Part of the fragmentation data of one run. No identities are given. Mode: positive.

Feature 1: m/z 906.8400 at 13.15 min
430.9117	100
362.9258	76
226.9498	75
498.8992	39
566.8863	29
158.9632	21
294.9375	11
634.8750	10
363.9326	9
702.8596	9
431.9242	6
90.9741	5
432.9167	5
770.8618	4

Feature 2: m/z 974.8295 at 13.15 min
430.9120	100
226.9499	59
566.8851	57
362.9247	43
498.8984	38
634.8707	34
702.8688	19
158.9622	16
200.9539	9
838.8328	7
608.8684	6
431.9072	6
294.9389	5
364.9278	5
770.8632	5
363.9276	5
265.1062	5
572.8363	5
567.8948	4

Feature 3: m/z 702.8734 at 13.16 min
226.9499	100
362.9256	21
158.9626	16
430.9117	10
90.9756	8
294.9372	7

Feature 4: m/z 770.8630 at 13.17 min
226.9498	100
362.9252	40
430.9107	22
158.9631	11
294.9382	10
90.9757	6
498.9007	6
431.9172	4
200.9497	4

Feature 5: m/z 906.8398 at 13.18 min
226.9498	100
430.9119	85
362.9251	72
498.9002	35
566.8868	24
294.9346	13
158.9617	10
634.8725	9
431.9201	8
702.8528	5
90.9752	4
770.8524	4

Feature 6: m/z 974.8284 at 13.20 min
430.9106	100
226.9503	76
566.8849	56
362.9230	53
498.8986	49
634.8712	32
702.8578	29
431.9135	13
158.9616	12
567.8882	10
294.9340	10
770.8438	8
838.8433	7
635.9038	7
703.8789	7
336.9290	5
90.9757	5
906.7990	5
404.9091	5
504.8505	5
744.8557	4
227.9516	4

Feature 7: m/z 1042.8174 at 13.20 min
226.9504	100
430.9120	93
566.8867	79
498.8997	73
702.8619	68
634.8710	54
362.9254	35
770.8451	22
703.8794	17
838.8399	14
431.9145	13
704.8681	11
772.8596	10
363.9242	10
906.8040	10
567.8859	9
635.8768	8
158.9649	7
432.9151	7
404.9241	7
336.9220	7
708.8205	7
650.8539	6
123.0385	6
572.8192	6
200.9513	6
381.1813	5

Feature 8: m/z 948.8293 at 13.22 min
472.9005	100
336.9240	62
540.8903	47
608.8777	43
404.9106	42
226.9492	40
676.8628	23
362.9231	18
158.9642	15
430.9143	11
200.9522	10
473.8999	9
744.8422	8
542.9036	7
598.8345	7
813.8455	7
541.8845	7
498.9012	6
854.8282	6
90.9757	5
609.8721	5
922.8263	5

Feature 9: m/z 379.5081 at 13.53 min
115.9582	100
133.9673	27
84.9584	26
74.9310	15
174.9004	13
230.8892	13
188.9172	12
202.8957	11
192.9108	11
139.0058	11
113.9637	10
72.9357	9
117.9565	9
240.9090	9
123.0391	9
311.9535	8
278.8413	7
156.8876	7
204.8922	7
201.8915	7
220.9040	7
248.8994	7
336.8004	7
269.9366	6
132.9721	6
222.9014	6
353.9575	6
218.8638	6
181.0857	6
227.9051	6
279.8069	6
308.8065	6
237.1057	6
116.9610	6
165.0210	6
334.7967	6

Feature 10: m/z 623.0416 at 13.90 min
540.0065	100
477.9891	34
558.0180	34
455.9869	19
393.9694	18
475.9920	17
415.9729	12
541.0102	10
413.9774	10
331.9518	8
353.9547	5

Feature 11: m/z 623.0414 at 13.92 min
623.0325	100
540.0062	90
558.0182	32
477.9886	31
475.9905	15
455.9890	14
393.9704	14
415.9713	12
541.0081	11
413.9773	10
331.9541	8
351.9583	7
289.9423	6
457.9801	6
478.9875	5
395.9687	4
125.9901	4

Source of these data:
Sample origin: Homo sapiens
MS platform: maXis
Study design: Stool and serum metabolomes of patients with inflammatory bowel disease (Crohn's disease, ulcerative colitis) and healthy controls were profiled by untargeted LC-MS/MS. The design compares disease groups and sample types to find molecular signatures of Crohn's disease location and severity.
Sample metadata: material: feces
Data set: IBD 200 Human Fecal and Serum Samples 020520
